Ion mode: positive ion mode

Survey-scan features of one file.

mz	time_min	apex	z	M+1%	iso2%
599.535	17.08	4.3e1	-	-	-
525.522	17.08	3.9e1	-	-	-
689.668	17.08	3.9e1	-	-	-
520.488	17.08	3.8e1	-	-	-
742.693	17.08	3.3e1	-	-	-
129.988	17.08	2.4e1	-	-	-
492.443	17.08	2.2e1	-	-	-
522.500	17.09	5.9e1	-	-	-
668.646	17.09	5.5e1	-	-	-
730.700	17.09	4.9e1	-	-	-
611.637	17.09	4.7e1	-	-	-
480.442	17.09	2.4e1	-	-	-
710.667	17.10	4.8e1	-	-	-
587.536	17.10	4.8e1	-	-	-
586.525	17.10	4.8e1	-	-	-
716.691	17.10	4.6e1	1	58	-
508.490	17.10	4.3e1	-	-	-
613.546	17.10	4.0e1	-	-	-
697.631	17.10	3.8e1	-	-	-
545.477	17.10	3.8e1	-	-	-
506.464	17.10	3.0e1	-	-	-
725.696	17.10	2.5e1	-	-	-
757.690	17.10	1.9e1	-	-	-
513.418	17.10	1.5e1	-	-	-
510.498	17.11	5.9e1	-	-	-
670.621	17.11	5.4e1	-	-	-
496.482	17.11	3.8e1	-	-	-
419.314	17.11	3.8e1	-	-	-
443.340	17.11	3.3e1	-	-	-
556.460	17.11	3.1e1	-	-	-
725.680	17.11	2.9e1	-	-	-
102.094	17.11	2.7e1	-	-	-
341.267	17.11	2.2e1	-	-	-
583.489	17.11	1.6e1	-	-	-
659.620	17.12	5.7e1	-	-	-
629.566	17.12	5.6e1	-	-	-
682.648	17.12	5.4e1	-	-	-
642.593	17.12	5.3e1	-	-	-
643.593	17.12	5.0e1	-	-	-
217.108	17.12	3.4e1	-	-	-
555.460	17.12	2.0e1	-	-	-
439.377	17.12	1.2e1	-	-	-
401.291	17.12	4.8e1	-	-	-
535.498	17.12	4.4e1	-	-	-
537.507	17.12	3.9e1	-	-	-
569.585	17.12	3.6e1	-	-	-
523.503	17.12	3.4e1	-	-	-
415.291	17.12	2.7e1	-	-	-
492.436	17.12	2.5e1	-	-	-
573.512	17.13	4.4e1	-	-	-
732.707	17.13	4.1e1	-	-	-
613.564	17.13	4.0e1	-	-	-
519.461	17.13	3.2e1	-	-	-
701.668	17.13	3.0e1	-	-	-
493.458	17.13	2.2e1	-	-	-
628.570	17.14	5.9e1	-	-	-
146.984	17.14	3.8e1	-	-	-
391.290	17.14	3.5e1	-	-	-
557.470	17.14	3.4e1	-	-	-
406.328	17.14	3.2e1	-	-	-
721.707	17.14	2.6e1	-	-	-
790.580	17.14	2.0e1	-	-	-
467.422	17.14	1.8e1	-	-	-
574.534	17.15	5.6e1	-	-	-
629.580	17.15	5.2e1	-	-	-
553.553	17.15	5.1e1	-	-	-
585.509	17.15	3.6e1	-	-	-
571.490	17.15	3.4e1	-	-	-
484.481	17.15	3.1e1	-	-	-
782.713	17.15	2.5e1	-	-	-
158.962	17.15	1.8e1	-	-	-
479.442	17.15	1.6e1	-	-	-
112.088	17.15	1.4e1	-	-	-
834.623	17.15	9.3e0	-	-	-
611.617	17.16	3.9e1	-	-	-
570.602	17.16	3.5e1	-	-	-
521.485	17.17	3.6e1	-	-	-
845.638	17.17	2.8e1	-	-	-
473.348	17.17	2.7e1	-	-	-
440.359	17.17	2.4e1	-	-	-
623.620	17.17	6.0e1	-	-	-
563.533	17.17	5.7e1	-	-	-
716.695	17.17	4.7e1	-	-	-
698.659	17.17	3.9e1	-	-	-
500.519	17.17	1.9e1	-	-	-
701.425	17.18	6.0e1	-	-	-
744.524	17.18	5.0e1	-	-	-
728.696	17.18	3.9e1	-	-	-
721.527	17.18	3.5e1	-	-	-
542.567	17.18	3.5e1	-	-	-
741.705	17.18	1.8e1	-	-	-
579.571	17.19	5.9e1	-	-	-
487.376	17.19	3.8e1	-	-	-
466.426	17.19	2.4e1	-	-	-
507.462	17.19	2.3e1	-	-	-
529.440	17.19	2.3e1	-	-	-
380.333	17.19	2.0e1	-	-	-
700.642	17.20	5.8e1	-	-	-
643.598	17.20	5.5e1	-	-	-
534.505	17.20	5.0e1	-	-	-
558.509	17.20	3.7e1	-	-	-
523.496	17.20	3.7e1	-	-	-
517.445	17.20	3.3e1	-	-	-
760.709	17.20	2.4e1	-	-	-
103.960	17.20	2.4e1	-	-	-
371.272	17.20	2.2e1	-	-	-
441.305	17.21	5.2e1	-	-	-
699.634	17.21	4.8e1	-	-	-
731.691	17.21	3.4e1	-	-	-
705.536	17.21	3.3e1	-	-	-
774.561	17.21	2.2e1	-	-	-
771.746	17.21	1.5e1	-	-	-
399.312	17.22	5.0e1	-	-	-
615.549	17.22	5.0e1	-	-	-
512.518	17.22	4.4e1	-	-	-
543.462	17.22	3.3e1	-	-	-
494.463	17.22	3.1e1	-	-	-
544.481	17.22	2.9e1	-	-	-
424.368	17.22	2.3e1	-	-	-
469.409	17.22	1.1e1	-	-	-
357.265	17.23	5.2e1	-	-	-
683.631	17.23	3.9e1	-	-	-
501.417	17.23	1.9e1	-	-	-
459.332	17.23	1.3e1	-	-	-
696.670	17.23	5.5e1	-	-	-
547.491	17.23	4.7e1	-	-	-
546.492	17.23	4.6e1	-	-	-
508.484	17.23	4.5e1	-	-	-
535.506	17.23	3.9e1	-	-	-
533.476	17.23	3.8e1	-	-	-
129.991	17.23	2.7e1	-	-	-
507.475	17.23	2.6e1	-	-	-
522.500	17.24	5.7e1	-	-	-
567.568	17.24	5.0e1	-	-	-
724.682	17.24	4.0e1	-	-	-
419.325	17.24	3.9e1	-	-	-
545.468	17.24	3.3e1	-	-	-
759.717	17.24	2.4e1	-	-	-
586.533	17.25	5.8e1	-	-	-
589.546	17.25	5.4e1	-	-	-
730.696	17.25	5.0e1	-	-	-
537.518	17.25	4.8e1	-	-	-
385.295	17.25	3.3e1	-	-	-
556.589	17.25	2.9e1	-	-	-
541.560	17.25	2.5e1	-	-	-
497.484	17.25	2.1e1	-	-	-
534.500	17.26	5.3e1	-	-	-
718.698	17.26	5.2e1	-	-	-
506.474	17.26	3.7e1	-	-	-
559.500	17.26	3.3e1	-	-	-
136.021	17.26	1.5e1	-	-	-
651.659	17.27	5.5e1	-	-	-
551.524	17.27	4.8e1	-	-	-
391.290	17.27	3.2e1	-	-	-
129.988	17.27	2.8e1	-	-	-
313.235	17.27	2.8e1	-	-	-
629.574	17.28	5.7e1	-	-	-
668.628	17.28	5.4e1	-	-	-
182.193	17.28	5.2e1	-	-	-
627.568	17.28	5.0e1	-	-	-
573.494	17.28	3.8e1	-	-	-
480.445	17.28	3.4e1	-	-	-
408.368	17.28	3.1e1	-	-	-
466.422	17.28	2.5e1	-	-	-
601.539	17.29	6.0e1	-	-	-
551.533	17.29	5.7e1	-	-	-
677.659	17.29	5.3e1	-	-	-
732.719	17.29	5.1e1	-	-	-
443.341	17.29	4.8e1	-	-	-
689.667	17.29	4.1e1	-	-	-
265.968	17.29	2.8e1	-	-	-
621.425	17.29	2.1e1	-	-	-
753.719	17.29	1.7e1	-	-	-
753.515	17.29	1.4e1	-	-	-
686.656	17.30	5.3e1	-	-	-
615.545	17.30	4.8e1	-	-	-
761.585	17.30	2.0e1	-	-	-
712.669	17.31	4.2e1	-	-	-
525.509	17.31	3.7e1	-	-	-
556.573	17.31	3.5e1	-	-	-
518.468	17.31	3.5e1	-	-	-
557.481	17.31	3.4e1	-	-	-
583.604	17.31	3.3e1	-	-	-
509.478	17.31	3.0e1	-	-	-
478.431	17.31	2.4e1	-	-	-
331.213	17.31	1.5e1	-	-	-
557.490	17.32	3.5e1	-	-	-
598.624	17.32	3.1e1	-	-	-
528.429	17.32	2.6e1	-	-	-
555.456	17.32	1.7e1	-	-	-
876.677	17.32	1.1e1	-	-	-
666.688	17.33	5.7e1	-	-	-
563.525	17.33	5.4e1	-	-	-
102.091	17.33	2.8e1	-	-	-
756.659	17.33	2.2e1	-	-	-
715.589	17.33	1.6e1	-	-	-
534.497	17.34	5.3e1	-	-	-
679.665	17.34	4.9e1	-	-	-
559.504	17.34	3.8e1	-	-	-
429.320	17.34	3.4e1	-	-	-
